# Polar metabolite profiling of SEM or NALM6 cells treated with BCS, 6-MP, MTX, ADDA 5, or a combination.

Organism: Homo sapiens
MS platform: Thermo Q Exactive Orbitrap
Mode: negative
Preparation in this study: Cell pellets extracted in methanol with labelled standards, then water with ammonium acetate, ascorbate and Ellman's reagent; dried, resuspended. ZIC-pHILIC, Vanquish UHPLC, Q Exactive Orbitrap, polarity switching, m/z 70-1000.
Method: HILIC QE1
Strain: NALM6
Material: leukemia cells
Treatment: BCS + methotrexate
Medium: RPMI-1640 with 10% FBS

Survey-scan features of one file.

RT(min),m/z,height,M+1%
3.30,258.000,1.0e7,-
3.30,230.982,9.5e6,-
3.30,290.980,6.4e6,-
3.30,812.921,6.4e6,41
3.30,794.936,5.9e6,-
3.33,110.991,2.0e8,-
3.33,169.992,1.5e8,-
3.33,122.991,6.5e7,-
3.33,230.990,2.5e7,-
3.33,352.971,1.3e7,-
3.33,172.023,1.2e7,-
3.33,112.987,9.2e6,-
3.33,162.002,8.4e6,-
3.33,277.975,7.5e6,-
3.33,255.063,5.7e6,-
3.35,396.970,2.2e7,-
3.35,203.995,9.3e6,-
3.38,175.010,6.0e6,-
3.41,257.982,3.5e9,14
3.41,394.965,2.3e9,15
3.41,306.986,5.9e8,13
3.41,229.987,2.0e8,-
3.41,350.976,1.7e8,-
3.41,792.937,4.8e7,32
3.41,138.020,3.3e7,-
3.41,217.987,2.0e7,-
3.41,352.971,1.7e7,-
3.41,410.961,1.6e7,-
3.41,216.979,1.6e7,-
3.41,135.986,9.0e6,-
3.41,87.885,7.2e6,-
3.41,215.995,7.1e6,-
3.42,244.974,1.1e7,-
3.43,199.010,2.2e7,-
3.43,257.971,1.8e7,-
3.43,213.992,1.6e7,9
3.43,171.015,7.4e6,-
3.43,212.984,6.4e6,-
3.46,276.988,3.2e7,-
3.46,245.982,2.4e7,-
